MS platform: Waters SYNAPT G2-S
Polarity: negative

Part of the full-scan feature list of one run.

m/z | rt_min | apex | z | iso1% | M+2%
449.141 | 8.29 | 1.2e2 | - | - | -
248.960 | 8.30 | 1.4e2 | - | - | -
116.025 | 8.30 | 1.2e2 | - | - | -
807.385 | 8.30 | 1.1e2 | - | - | -
307.192 | 8.30 | 7.9e1 | - | - | -
793.393 | 8.34 | 1.2e2 | - | - | -
174.863 | 8.39 | 8.3e1 | - | - | -
266.152 | 8.42 | 2.2e2 | - | - | -
381.228 | 8.42 | 1.8e2 | - | - | -
200.497 | 8.45 | 1.2e2 | - | - | -
339.199 | 8.45 | 9.8e1 | - | - | -
315.252 | 8.50 | 2.0e2 | - | - | -
312.172 | 8.50 | 1.7e2 | - | - | -
124.051 | 8.50 | 1.0e2 | - | - | -
433.333 | 8.52 | 1.8e2 | - | - | -
147.067 | 8.52 | 1.3e2 | - | - | -
192.930 | 8.52 | 8.9e1 | - | - | -
180.972 | 8.52 | 8.5e1 | - | - | -
120.056 | 8.54 | 2.1e2 | - | - | -
323.190 | 8.57 | 1.3e2 | - | - | -
174.862 | 8.57 | 9.6e1 | - | - | -
118.926 | 8.59 | 1.6e2 | - | - | -
337.208 | 8.59 | 1.6e2 | - | - | -
377.275 | 8.59 | 1.3e2 | - | - | -
114.934 | 8.59 | 1.3e2 | - | - | -
793.407 | 8.61 | 1.9e2 | - | - | -
299.258 | 8.63 | 1.6e2 | - | - | -
321.047 | 8.63 | 1.1e2 | - | - | -
296.617 | 8.67 | 1.6e2 | - | - | -
228.980 | 8.69 | 1.3e2 | - | - | -
184.099 | 8.69 | 8.3e1 | - | - | -
135.970 | 8.70 | 1.8e2 | - | - | -
218.999 | 8.70 | 9.8e1 | - | - | -
168.003 | 8.72 | 2.2e2 | - | - | -
373.165 | 8.72 | 2.2e2 | - | - | -
793.389 | 8.72 | 1.6e2 | - | - | -
194.906 | 8.72 | 1.4e2 | - | - | -
792.380 | 8.74 | 1.9e2 | - | - | -
441.252 | 8.74 | 1.5e2 | - | - | -
149.082 | 8.74 | 8.5e1 | - | - | -
381.226 | 8.75 | 1.3e2 | - | - | -
419.171 | 8.77 | 1.5e2 | - | - | -
134.036 | 8.79 | 1.6e2 | - | - | -
310.176 | 8.79 | 1.6e2 | - | - | -
379.268 | 8.82 | 1.7e2 | - | - | -
344.150 | 8.82 | 1.5e2 | - | - | -
147.067 | 8.83 | 1.8e2 | - | - | -
371.246 | 8.85 | 2.4e2 | - | - | -
269.212 | 8.85 | 2.2e2 | - | - | -
381.234 | 8.85 | 1.9e2 | - | - | -
307.195 | 8.87 | 1.6e2 | - | - | -
422.985 | 8.87 | 9.0e1 | - | - | -
297.241 | 8.90 | 2.1e2 | - | - | -
384.193 | 8.92 | 2.3e2 | - | - | -
168.989 | 8.92 | 1.4e2 | - | - | -
431.194 | 8.94 | 1.3e2 | - | - | -
312.172 | 8.95 | 2.3e2 | - | - | -
310.182 | 8.95 | 1.0e2 | - | - | -
168.002 | 8.97 | 1.9e2 | - | - | -
141.923 | 8.97 | 1.5e2 | - | - | -
194.905 | 9.00 | 2.2e2 | - | - | -
302.163 | 9.00 | 1.2e2 | - | - | -
120.055 | 9.04 | 1.5e2 | - | - | -
294.183 | 9.04 | 1.4e2 | - | - | -
186.114 | 9.04 | 9.6e1 | - | - | -
148.051 | 9.05 | 1.8e2 | - | - | -
171.957 | 9.07 | 2.1e2 | - | - | -
133.051 | 9.07 | 2.1e2 | - | - | -
195.039 | 9.07 | 1.6e2 | - | - | -
310.176 | 9.09 | 2.2e2 | - | - | -
274.885 | 9.09 | 2.0e2 | - | - | -
157.050 | 9.09 | 1.6e2 | - | - | -
529.306 | 9.09 | 1.1e2 | - | - | -
100.926 | 9.09 | 9.2e1 | - | - | -
599.320 | 9.12 | 2.4e2 | - | - | -
369.298 | 9.12 | 1.6e2 | - | - | -
125.929 | 9.12 | 1.6e2 | - | - | -
168.002 | 9.12 | 1.1e2 | - | - | -
443.301 | 9.12 | 9.1e1 | - | - | -
669.466 | 9.14 | 1.2e2 | - | - | -
339.200 | 9.16 | 2.2e2 | - | - | -
468.893 | 9.16 | 1.0e2 | - | - | -
193.088 | 9.18 | 2.2e2 | - | - | -
206.897 | 9.18 | 2.0e2 | - | - | -
307.195 | 9.18 | 1.7e2 | - | - | -
158.047 | 9.18 | 1.7e2 | - | - | -
145.052 | 9.20 | 1.8e2 | - | - | -
141.924 | 9.20 | 1.7e2 | - | - | -
837.589 | 9.22 | 1.8e2 | - | - | -
116.026 | 9.27 | 1.2e2 | - | - | -
156.891 | 9.30 | 1.7e2 | - | - | -
316.779 | 9.37 | 1.5e2 | - | - | -
114.933 | 9.38 | 2.2e2 | - | - | -
449.144 | 9.38 | 1.9e2 | - | - | -
429.032 | 9.40 | 2.3e2 | - | - | -
168.002 | 9.40 | 1.8e2 | - | - | -
200.986 | 9.44 | 1.5e2 | - | - | -
112.985 | 9.44 | 1.1e2 | - | - | -
204.947 | 9.45 | 1.9e2 | - | - | -
450.842 | 9.45 | 1.2e2 | - | - | -
171.957 | 9.47 | 2.1e2 | - | - | -
466.818 | 9.47 | 1.8e2 | - | - | -
230.980 | 9.47 | 1.6e2 | - | - | -
337.041 | 9.47 | 1.2e2 | - | - | -
500.928 | 9.47 | 1.2e2 | - | - | -
438.958 | 9.49 | 2.0e2 | - | - | -
476.776 | 9.49 | 1.6e2 | - | - | -
106.040 | 9.49 | 1.3e2 | - | - | -
306.920 | 9.49 | 9.5e1 | - | - | -
184.949 | 9.49 | 7.4e1 | - | - | -
206.973 | 9.50 | 2.3e2 | - | - | -
160.018 | 9.50 | 2.2e2 | - | - | -
184.876 | 9.50 | 1.6e2 | - | - | -
326.901 | 9.52 | 2.4e2 | - | - | -
188.933 | 9.52 | 1.7e2 | - | - | -
338.858 | 9.55 | 1.8e2 | - | - | -
224.066 | 9.55 | 1.8e2 | - | - | -
303.860 | 9.57 | 2.2e2 | - | - | -
412.981 | 9.57 | 1.7e2 | - | - | -
144.943 | 9.57 | 1.6e2 | - | - | -
437.813 | 9.57 | 1.4e2 | - | - | -
557.905 | 9.57 | 1.2e2 | - | - | -
209.028 | 9.57 | 1.1e2 | - | - | -
392.853 | 9.57 | 1.1e2 | - | - | -
294.830 | 9.58 | 2.4e2 | - | - | -
258.917 | 9.58 | 2.4e2 | - | - | -
278.852 | 9.58 | 2.3e2 | - | - | -
296.844 | 9.58 | 8.9e1 | - | - | -
470.795 | 9.60 | 1.3e2 | - | - | -
232.931 | 9.60 | 1.3e2 | - | - | -
178.948 | 9.60 | 1.2e2 | - | - | -
196.922 | 9.62 | 2.4e2 | - | - | -
308.862 | 9.62 | 2.2e2 | - | - | -
250.840 | 9.62 | 1.7e2 | - | - | -
176.959 | 9.62 | 1.3e2 | - | - | -
492.774 | 9.62 | 1.0e2 | - | - | -
187.941 | 9.64 | 1.4e2 | - | - | -
163.940 | 9.64 | 1.2e2 | - | - | -
132.904 | 9.64 | 8.7e1 | - | - | -
178.977 | 9.67 | 2.0e2 | - | - | -
103.014 | 9.67 | 2.0e2 | - | - | -
218.867 | 9.67 | 1.7e2 | - | - | -
173.872 | 9.69 | 1.6e2 | - | - | -
339.829 | 9.69 | 1.2e2 | - | - | -
460.836 | 9.70 | 1.1e2 | - | - | -
521.776 | 9.70 | 9.2e1 | - | - | -
324.860 | 9.73 | 1.5e2 | - | - | -
126.936 | 9.75 | 1.4e2 | - | - | -
348.906 | 9.75 | 8.7e1 | - | - | -
243.880 | 9.77 | 2.1e2 | - | - | -
289.887 | 9.77 | 1.8e2 | - | - | -
684.097 | 9.77 | 9.2e1 | - | - | -
204.980 | 9.77 | 8.3e1 | - | - | -
349.855 | 9.78 | 1.6e2 | - | - | -
130.041 | 9.80 | 1.2e2 | - | - | -
184.966 | 9.80 | 1.1e2 | - | - | -
167.918 | 9.82 | 1.8e2 | - | - | -
356.829 | 9.82 | 1.2e2 | - | - | -
268.928 | 9.82 | 9.1e1 | - | - | -
175.958 | 9.84 | 1.4e2 | - | - | -
242.941 | 9.85 | 2.3e2 | - | - | -
246.941 | 9.87 | 2.2e2 | - | - | -
102.971 | 9.87 | 1.6e2 | - | - | -
117.935 | 9.89 | 1.2e2 | - | - | -
310.930 | 9.92 | 1.1e2 | - | - | -
204.966 | 9.93 | 1.2e2 | - | - | -
143.934 | 9.95 | 1.8e2 | - | - | -
218.947 | 10.00 | 1.7e2 | - | - | -
421.844 | 10.00 | 1.0e2 | - | - | -
291.883 | 10.02 | 2.1e2 | - | - | -
178.978 | 10.02 | 1.5e2 | - | - | -
164.927 | 10.02 | 1.4e2 | - | - | -
420.841 | 10.02 | 1.4e2 | - | - | -
356.832 | 10.02 | 1.2e2 | - | - | -
149.907 | 10.02 | 1.2e2 | - | - | -
189.037 | 10.04 | 2.3e2 | - | - | -
143.937 | 10.04 | 9.8e1 | - | - | -
240.908 | 10.05 | 2.0e2 | - | - | -
161.925 | 10.07 | 1.3e2 | - | - | -
240.903 | 10.10 | 2.1e2 | - | - | -
397.860 | 10.10 | 8.7e1 | - | - | -
178.948 | 10.13 | 1.3e2 | - | - | -
323.855 | 10.13 | 1.3e2 | - | - | -
237.908 | 10.13 | 7.7e1 | - | - | -
117.935 | 10.15 | 9.3e1 | - | - | -
182.921 | 10.17 | 1.1e2 | - | - | -
162.893 | 10.17 | 1.1e2 | - | - | -
136.984 | 10.20 | 6.0e1 | - | - | -
178.051 | 10.22 | 1.2e2 | - | - | -
190.929 | 10.25 | 1.4e2 | - | - | -
164.928 | 10.30 | 1.3e2 | - | - | -
243.879 | 10.33 | 1.6e2 | - | - | -
168.002 | 10.33 | 9.8e1 | - | - | -
199.996 | 10.33 | 8.0e1 | - | - | -
175.959 | 10.37 | 2.2e2 | - | - | -
143.936 | 10.37 | 1.6e2 | - | - | -
115.943 | 10.37 | 1.4e2 | - | - | -
222.925 | 10.40 | 2.2e2 | - | - | -
289.884 | 10.42 | 2.0e2 | - | - | -
178.978 | 10.42 | 8.8e1 | - | - | -
